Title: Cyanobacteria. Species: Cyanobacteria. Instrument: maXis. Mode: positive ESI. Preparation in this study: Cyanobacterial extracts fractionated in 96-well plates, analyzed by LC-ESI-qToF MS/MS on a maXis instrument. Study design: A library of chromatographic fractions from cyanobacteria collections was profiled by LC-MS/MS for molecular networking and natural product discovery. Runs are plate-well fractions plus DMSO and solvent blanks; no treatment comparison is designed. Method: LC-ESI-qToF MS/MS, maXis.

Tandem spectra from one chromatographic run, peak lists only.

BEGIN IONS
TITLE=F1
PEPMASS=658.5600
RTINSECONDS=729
108.0808 179
125.1101 195
137.0949 156
151.0772 172
179.0689 367
197.0777 166
207.0654 600
225.0765 999
226.0737 144
226.9578 185
265.0645 144
284.0538 144
337.1584 140
340.3670 147
342.8571 144
356.2135 140
377.1894 322
416.2461 144
419.2154 166
434.2475 223
437.2191 144
489.3152 479
490.3189 262
492.5647 150
523.0771 166
524.8285 156
525.2914 236
546.3787 374
547.3809 233
549.3367 354
550.3372 195
592.8126 313
601.4410 166
603.4504 275
655.5731 153
656.3317 153
END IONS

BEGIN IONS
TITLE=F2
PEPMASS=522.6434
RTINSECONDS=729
122.0945 401
127.1529 362
133.0819 385
177.1050 614
184.8879 323
216.9242 378
226.9608 495
253.0649 362
255.2953 440
268.2982 299
270.1872 283
271.3202 275
309.1884 362
327.1987 323
330.8518 323
364.9275 362
372.2247 330
389.2630 346
405.8361 283
423.2132 291
459.1966 283
461.3655 323
461.5408 283
462.4305 346
485.2891 338
492.5452 275
494.3223 291
503.3030 417
506.3050 299
519.3017 370
519.5602 323
519.6101 385
519.8233 299
520.4996 283
520.5400 354
520.5739 999
END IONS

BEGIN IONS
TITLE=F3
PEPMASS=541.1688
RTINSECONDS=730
123.0993 293
133.0819 286
149.0441 376
160.9670 398
168.0626 473
213.2425 338
226.9510 999
240.2731 391
243.9456 316
265.9648 766
266.9781 293
267.0984 323
282.3091 413
286.1674 331
287.6979 323
313.0426 316
319.1885 331
325.8072 301
339.9706 293
407.9839 368
458.9515 383
471.4266 361
473.2057 368
473.3124 346
489.8944 323
492.5429 481
500.3626 361
507.0846 361
507.2997 286
521.1310 331
537.6202 331
538.1680 308
538.4404 338
538.6158 443
539.3191 451
539.5955 623
END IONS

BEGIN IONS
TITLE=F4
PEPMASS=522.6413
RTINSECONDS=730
135.0775 247
166.0127 247
181.9418 236
221.1374 281
226.9578 258
251.0050 292
254.2812 225
265.1537 320
265.1797 208
269.2623 225
270.3181 449
281.1867 208
283.3198 202
300.9680 202
320.8475 236
341.1900 236
351.2058 213
361.6919 247
365.1595 202
388.8470 202
437.9343 202
451.2693 208
452.3861 219
453.1610 213
455.3134 213
456.3014 247
476.9605 281
483.3521 443
485.2979 241
503.3007 258
504.3189 236
519.2746 196
519.3317 348
519.8325 247
520.3053 230
520.5764 999
END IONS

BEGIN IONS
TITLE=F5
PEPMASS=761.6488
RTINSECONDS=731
117.0914 51
125.1123 47
137.1019 45
150.1248 41
158.9644 69
201.0874 42
216.9286 41
226.9459 69
226.9818 43
274.1475 45
282.0182 42
291.2361 48
294.9390 45
298.9249 46
305.1739 46
320.1441 44
362.9316 41
363.9474 40
400.9918 47
423.1913 60
424.2046 51
449.2002 61
517.3255 60
535.3260 145
536.3292 40
580.7261 41
591.0779 48
620.9351 42
647.4483 231
648.4473 89
649.4614 76
751.6815 45
757.4049 45
757.5447 116
758.5386 42
759.5728 999
END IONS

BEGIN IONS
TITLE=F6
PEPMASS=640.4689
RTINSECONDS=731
156.9451 454
158.9641 527
199.0776 409
226.9488 345
234.1249 463
242.9193 345
251.2006 436
266.9846 409
268.9587 354
277.0971 445
283.2684 999
284.2652 400
287.1486 381
311.2916 363
349.0126 473
364.9389 354
375.1941 409
416.1846 463
439.1929 409
459.2649 372
474.2220 354
500.9058 418
504.9409 354
508.1472 363
541.2748 454
553.3610 473
565.2729 372
593.2571 427
609.1445 354
617.4092 345
617.9187 381
636.7344 390
636.9202 372
637.4802 354
638.3550 345
638.6372 563
END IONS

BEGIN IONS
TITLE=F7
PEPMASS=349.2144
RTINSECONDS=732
123.0396 563
160.1322 318
320.1241 363
347.1317 481
347.1652 999
347.2516 717
347.2963 318
END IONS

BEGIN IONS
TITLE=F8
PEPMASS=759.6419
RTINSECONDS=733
125.1122 91
132.9923 88
158.9641 143
186.1587 97
226.1010 88
226.9511 278
248.9313 97
254.0819 90
256.1361 140
299.0753 91
320.1486 195
351.0824 104
355.0761 91
517.3091 249
532.2881 90
535.3206 317
536.3238 147
556.7643 140
584.3818 161
585.3895 138
586.3856 91
622.9047 91
645.3997 115
647.4479 661
648.3512 108
648.4562 366
696.5096 145
697.5107 117
698.5195 120
755.4370 143
756.4509 100
756.5359 999
757.0295 271
757.4763 176
757.5405 734
758.0396 163
END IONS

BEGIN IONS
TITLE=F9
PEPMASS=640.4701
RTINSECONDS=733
153.0846 541
158.9608 541
165.0192 832
200.1655 555
226.9512 944
227.2875 597
227.9570 583
231.0412 527
284.2725 597
300.9811 569
311.2983 541
336.9754 624
362.9300 555
368.9795 541
369.8822 722
392.7926 541
401.9404 541
409.2990 527
436.9390 555
439.1382 583
493.5479 652
506.7436 597
508.9366 555
570.3056 541
572.9252 930
575.1328 597
577.3734 541
598.6004 624
618.4030 555
637.3516 958
638.3835 652
638.4624 541
638.5227 624
638.6046 624
638.6777 999
640.4634 541
END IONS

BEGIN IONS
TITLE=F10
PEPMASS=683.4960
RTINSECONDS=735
158.9644 459
170.0861 387
175.9574 333
209.1473 369
225.0848 459
226.9534 801
243.9427 486
251.0523 351
283.2560 468
297.2337 369
297.9306 396
311.9344 387
341.1641 450
345.1307 333
352.3889 342
352.9047 441
428.7911 324
435.2396 423
447.9019 414
481.2467 324
495.2665 360
497.2778 324
506.3990 378
515.8879 342
520.5949 540
551.3730 396
567.8923 378
574.3937 360
613.3374 405
622.9896 360
637.5128 360
646.4174 513
674.2766 486
680.4919 495
681.3974 999
681.5488 603
END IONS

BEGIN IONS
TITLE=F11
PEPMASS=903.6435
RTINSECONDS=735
158.9645 252
214.1122 87
226.9509 999
227.9566 98
242.0965 90
270.9761 123
284.2752 100
284.9063 85
294.9735 90
301.2097 94
312.2930 94
356.9726 104
362.9247 468
378.9199 87
430.9139 256
431.9245 171
446.2693 106
466.5320 85
467.8684 94
493.2609 96
498.9016 154
504.8686 90
505.3069 100
515.2327 90
566.8888 221
567.1875 90
576.2622 96
577.1825 96
593.2715 90
634.8714 414
702.8648 254
717.5938 90
741.8693 87
770.8438 194
899.7448 194
901.5856 154
END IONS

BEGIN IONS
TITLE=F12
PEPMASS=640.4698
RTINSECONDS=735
125.9953 500
132.9855 330
134.9988 348
158.9622 704
166.0845 401
177.0838 714
177.1129 348
193.1250 375
216.0970 330
225.1207 392
226.9514 999
265.9598 651
271.1137 357
273.1458 419
283.2628 633
294.9359 375
301.2166 535
311.2977 419
328.9975 348
337.2328 732
354.9076 339
374.2585 330
430.8994 383
436.9467 366
493.5968 410
497.3644 339
499.2591 455
555.1974 508
568.2006 348
576.3987 366
596.5770 375
636.4982 357
637.4373 339
638.4226 339
638.6711 401
638.8903 366
END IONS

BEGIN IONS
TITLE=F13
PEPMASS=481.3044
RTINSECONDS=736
149.0247 301
161.0958 263
173.0211 231
173.0821 242
218.8763 231
243.9456 215
264.1048 290
315.1659 280
341.1128 199
349.1761 204
362.9268 263
376.1977 193
378.1649 231
382.1693 274
398.1475 231
413.2606 258
414.2179 210
421.2218 236
441.1009 199
441.2964 999
442.2966 344
443.3021 280
478.2712 258
478.5378 161
478.7964 253
479.2561 430
479.3144 172
479.5326 215
END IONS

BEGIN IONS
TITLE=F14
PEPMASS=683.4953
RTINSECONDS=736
130.1550 513
136.1133 749
213.1146 565
216.9265 552
226.9510 999
227.9633 657
241.1005 513
256.0655 526
265.9598 670
271.1564 552
309.2724 552
311.2945 631
319.0961 631
328.9321 500
330.2477 592
362.9420 723
379.9254 539
390.7958 578
392.9626 578
400.0996 618
430.0985 513
430.9130 618
439.1428 513
464.5341 513
481.8844 565
498.8951 578
558.3484 526
579.3505 539
607.3727 526
613.3323 696
664.9558 513
680.3883 552
681.3645 578
681.4193 749
681.5983 513
681.6399 539
END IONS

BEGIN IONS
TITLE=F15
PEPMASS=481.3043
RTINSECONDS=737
157.0448 380
163.0948 388
166.0461 289
209.0437 330
226.2119 330
226.9516 289
232.1347 339
243.1257 306
275.1559 306
323.1115 347
325.0533 297
345.2344 297
349.1204 347
359.1945 297
376.2093 355
410.2018 363
416.2050 479
435.1816 446
441.2975 999
442.2960 661
443.2950 339
446.7867 355
449.2340 372
478.2799 322
479.2468 306
479.2803 396
479.3264 446
END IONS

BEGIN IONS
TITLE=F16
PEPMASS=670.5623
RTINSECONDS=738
159.9688 146
226.9497 830
227.9582 172
233.1724 146
265.9634 358
281.9984 192
287.1145 143
311.2930 212
312.3004 149
335.3013 159
340.6850 176
362.9253 368
375.1681 156
401.9377 275
402.9392 159
413.0081 159
415.1990 149
430.9132 159
446.2441 349
447.2499 183
464.9106 176
469.9250 202
498.9081 146
537.9164 226
558.3785 999
559.3770 680
571.2687 382
599.3223 169
634.8782 239
637.3729 179
640.5320 153
667.3990 551
667.5549 202
667.7793 166
668.4049 730
668.6276 163
END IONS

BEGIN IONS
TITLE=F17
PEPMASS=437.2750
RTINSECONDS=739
191.1804 655
196.9802 704
226.9490 835
227.9515 639
235.0029 819
252.8752 671
279.1683 721
296.3255 868
298.3535 704
354.1923 802
368.0671 704
371.1634 868
374.2798 737
395.1831 721
419.2925 606
419.3373 999
434.3013 639
435.2173 622
435.2607 688
435.2882 606
END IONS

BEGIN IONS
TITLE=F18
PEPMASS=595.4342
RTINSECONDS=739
70.9941 262
120.9910 335
133.0843 329
181.0465 282
217.1018 302
226.9478 577
254.2818 335
254.9809 308
282.3115 288
287.3134 329
294.9504 295
335.1920 342
362.9344 255
376.1864 255
456.8376 342
461.8491 262
492.5512 483
506.5519 255
508.5874 282
520.5808 275
525.2878 999
525.4973 295
526.2970 409
527.4105 295
550.5889 355
551.5892 255
555.4044 295
562.3790 382
564.8335 396
592.6324 302
593.3565 509
593.3981 255
593.5097 255
593.6168 329
593.6939 315
593.7812 382
END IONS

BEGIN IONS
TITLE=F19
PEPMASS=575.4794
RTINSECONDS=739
109.0971 272
129.9849 251
162.9476 272
173.0737 272
204.0844 319
223.7435 245
227.0899 279
228.9561 285
243.9396 292
300.9689 245
301.0580 258
301.1720 279
302.8840 245
351.1703 258
373.1395 279
436.8608 299
439.7397 299
440.1690 272
441.2852 306
442.1552 374
442.3113 279
463.2972 999
464.2986 435
465.3027 319
505.3656 279
505.8131 272
556.4413 265
572.5920 279
573.2971 279
573.3301 258
573.4318 279
573.5247 319
573.8651 299
573.9033 333
END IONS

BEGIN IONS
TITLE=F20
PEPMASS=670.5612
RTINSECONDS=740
129.9882 248
158.9637 275
160.9670 160
226.9494 427
231.1352 206
246.2793 168
247.1232 175
265.9614 267
283.2654 324
293.1343 252
311.2928 164
334.1269 259
352.3256 172
362.9334 298
400.0201 172
401.9279 450
428.2425 366
430.9186 259
446.2522 759
447.2486 351
448.2506 183
467.9418 172
468.8980 172
498.9017 191
514.9348 168
551.3218 168
558.3805 999
559.3770 603
566.8923 233
601.3259 164
646.4177 183
665.0176 164
667.4034 744
667.7146 202
668.3906 301
668.5777 237
END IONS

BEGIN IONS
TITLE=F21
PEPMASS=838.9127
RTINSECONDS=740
122.0945 87
158.9605 204
173.0762 71
197.9840 75
213.1031 73
226.9510 999
285.1954 78
291.1873 70
294.2051 70
294.9346 76
362.9267 107
383.2088 75
401.9249 75
407.1885 75
426.9635 73
430.9120 267
467.5416 73
477.9738 71
497.8507 71
498.9023 172
531.8618 80
547.4829 70
566.8894 413
569.9337 75
578.4935 76
596.4072 99
614.4805 88
634.8768 144
637.9252 71
702.8628 280
761.0460 95
768.4260 83
771.4814 109
771.6732 87
773.4764 100
787.4420 92
END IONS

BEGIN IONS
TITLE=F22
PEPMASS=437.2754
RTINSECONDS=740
149.0199 428
184.8822 464
300.9715 999
301.9713 380
307.1413 440
314.3433 559
315.1589 440
320.8712 678
371.1640 785
374.2549 428
392.3711 452
410.4880 464
434.2841 785
435.2144 595
435.2842 738
END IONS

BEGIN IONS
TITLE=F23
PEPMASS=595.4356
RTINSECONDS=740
137.0646 292
158.9608 350
167.1120 328
181.0512 809
187.1432 365
199.0618 999
243.1257 306
254.2827 292
265.9548 313
268.3032 313
269.3048 394
282.3102 583
303.1401 313
311.1819 715
312.1912 416
320.8635 313
325.1287 328
380.8206 342
418.9337 335
423.3118 583
430.9186 605
456.8372 510
465.5256 328
492.5558 532
494.5703 299
495.9875 386
509.3015 394
525.2868 619
526.3014 408
529.0109 321
547.3386 365
553.4688 321
589.6032 357
592.4061 875
593.4006 445
593.5137 365
END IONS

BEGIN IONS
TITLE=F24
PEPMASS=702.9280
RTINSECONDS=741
107.9690 56
129.9891 55
158.9643 295
160.9668 58
183.0950 66
226.9514 904
227.9554 89
256.9671 56
257.0979 104
281.1763 55
294.9460 106
321.9852 63
325.0690 56
341.2226 73
359.1299 55
362.9234 210
363.9323 73
369.0788 62
385.9557 54
430.9128 999
430.9981 69
431.9199 99
432.9628 59
435.2184 65
449.1827 74
498.8969 251
535.2856 81
566.8896 306
633.9245 58
634.8801 154
641.1603 73
659.3731 69
664.9447 74
700.0085 58
700.4428 58
701.3918 307
END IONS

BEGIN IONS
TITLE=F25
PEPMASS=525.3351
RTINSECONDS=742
105.0689 106
129.9869 117
184.8884 101
185.8858 114
206.1017 138
226.9558 159
227.2544 111
243.1192 101
254.2817 117
257.0979 114
265.1339 122
265.9612 106
270.3161 114
282.3053 109
299.0855 143
328.1169 111
330.8551 125
389.0348 117
389.1094 111
403.1620 117
436.4772 125
438.2294 122
439.4676 143
455.3123 167
455.3448 178
456.8280 101
460.9162 101
467.2698 154
467.5408 103
492.5446 103
508.2632 114
511.6922 122
522.5944 999
523.3077 111
523.4426 140
523.5983 408
END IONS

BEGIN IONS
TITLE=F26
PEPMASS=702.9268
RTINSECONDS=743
90.9774 76
150.1295 99
158.9636 394
159.9710 71
174.0329 94
209.0349 64
226.9510 999
243.9360 74
283.1855 67
294.9376 131
327.1337 66
362.9296 292
363.9250 141
364.9310 72
416.2654 122
430.1682 64
430.9129 735
431.9097 72
432.9133 115
437.2261 67
474.9311 90
498.8999 179
499.9348 87
537.1845 74
566.8961 200
625.9332 76
690.8824 69
698.9982 66
699.4197 66
699.4700 64
699.5823 67
699.9719 67
700.0193 64
700.3895 102
701.3550 90
701.3969 184
END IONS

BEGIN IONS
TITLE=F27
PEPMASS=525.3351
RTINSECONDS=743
122.0922 225
150.1271 300
204.1949 188
256.9130 216
285.1346 188
304.9665 342
305.1527 225
331.2137 178
343.0338 216
389.1763 211
417.1063 206
424.2944 239
435.2227 183
442.1836 183
455.3095 183
457.1637 253
458.2713 188
483.3660 174
483.9214 197
490.2949 178
492.5592 145
522.2870 169
522.5959 999
522.7081 211
523.1313 197
523.3660 258
523.6012 774
END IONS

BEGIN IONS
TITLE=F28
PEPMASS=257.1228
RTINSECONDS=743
163.1277 999
177.1128 779
187.0558 819
197.1223 919
198.1098 759
242.0544 979
255.1423 999
END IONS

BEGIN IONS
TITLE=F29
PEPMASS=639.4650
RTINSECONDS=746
207.0999 420
226.9577 999
242.9266 364
255.2312 383
282.3158 271
283.2634 579
283.3192 448
311.2930 700
332.1773 439
355.1244 364
448.8661 383
463.2993 448
480.2465 439
482.4733 336
505.3695 420
520.5621 383
521.5785 345
550.6152 439
553.3129 355
567.3174 261
569.3099 308
570.3145 411
572.2403 392
573.3010 336
574.4022 345
592.2819 345
636.8937 411
637.2955 429
637.3408 663
637.3759 933
637.4135 308
637.5483 364
END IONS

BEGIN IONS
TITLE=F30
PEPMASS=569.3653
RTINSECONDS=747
122.0975 232
158.9626 350
160.9614 213
173.0755 159
199.0965 182
203.0415 232
223.9897 159
226.9510 763
227.9565 182
265.9552 145
282.3121 350
283.3239 173
284.2910 173
294.9358 150
296.9412 309
362.9281 999
364.0182 177
364.9301 177
430.9180 322
436.9380 159
438.2451 195
443.2712 182
498.9042 159
510.5510 163
511.5651 291
514.3235 200
520.5751 150
566.6235 318
567.3031 132
567.6227 613
END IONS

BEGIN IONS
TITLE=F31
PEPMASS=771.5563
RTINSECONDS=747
108.0825 160
151.1086 103
158.9659 144
186.0850 111
217.0986 103
226.9517 999
251.1682 100
265.9538 93
273.1318 124
289.2585 129
295.9441 111
327.2085 111
331.1766 106
339.2104 93
362.9247 185
385.2398 149
427.9124 118
430.9133 366
446.1250 108
478.2985 98
498.8992 590
504.9296 131
526.2982 116
536.0768 118
537.9122 103
566.8843 234
647.8885 95
658.9171 126
702.8638 116
705.4725 103
725.4924 106
751.4933 100
766.9896 118
768.5540 118
768.6916 116
769.7264 93
END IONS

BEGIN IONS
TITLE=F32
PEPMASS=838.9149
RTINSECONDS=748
158.9606 72
173.0783 97
204.0667 83
216.9223 96
226.9512 999
227.9567 64
228.9554 78
265.9606 69
294.9729 67
301.1123 83
323.2181 65
362.9202 244
364.9305 67
365.9196 70
387.1800 75
418.3422 65
430.9154 354
451.3275 78
469.9445 67
495.2198 64
498.8975 120
566.8865 435
568.9017 76
579.3779 62
634.8731 126
642.4453 62
702.8595 315
703.8730 112
729.3093 89
770.8470 198
771.4882 156
775.5458 67
790.7551 69
826.5583 75
836.5436 75
836.8372 65
END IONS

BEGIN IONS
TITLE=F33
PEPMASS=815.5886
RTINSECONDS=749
148.1099 277
150.1279 540
158.9606 270
200.9459 292
202.9878 350
226.9547 999
229.0156 365
268.9581 452
270.9756 467
276.0605 277
296.9415 263
314.9638 263
362.9318 263
369.1941 306
377.1817 299
411.1969 292
423.9003 284
446.8908 328
473.7617 284
484.9943 321
498.9125 372
503.3305 263
524.8298 277
536.2386 277
585.8867 365
607.8815 277
651.8666 284
678.5555 328
708.5953 335
750.5452 306
759.4638 438
767.1667 277
769.5112 306
782.5000 306
811.0012 335
813.6476 292
END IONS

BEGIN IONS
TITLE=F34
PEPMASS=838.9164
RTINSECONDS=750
155.1104 55
158.9658 69
173.0812 50
207.2119 46
226.9507 999
240.9644 48
265.9675 51
281.9111 51
295.9380 47
359.1641 67
362.9271 78
403.3221 65
423.1802 61
430.9169 143
431.9145 103
459.3242 48
467.5497 47
470.9424 56
480.5831 53
498.8961 103
499.8904 57
537.9460 50
548.4793 48
563.2209 54
566.8867 287
568.8926 47
605.9018 47
619.2930 50
634.8768 238
636.8946 72
688.6456 57
699.8246 51
702.8602 294
770.8658 94
772.3525 53
772.4805 68
END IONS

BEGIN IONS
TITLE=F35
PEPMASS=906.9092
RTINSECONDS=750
158.9307 70
158.9677 138
160.9744 89
223.0798 77
226.9512 999
227.9631 85
228.9587 71
255.2348 74
294.9395 93
295.9303 70
329.2356 70
362.9255 188
396.8696 79
430.9158 98
431.9409 90
437.2179 65
447.9228 71
463.2908 79
498.8933 145
567.2054 126
567.9252 70
575.2567 114
600.9643 70
631.3320 77
634.8779 202
635.8688 100
702.8624 256
702.9131 68
741.5125 68
768.9825 103
770.8548 218
838.8405 98
842.4437 66
903.5656 87
903.6918 84
904.5953 245
END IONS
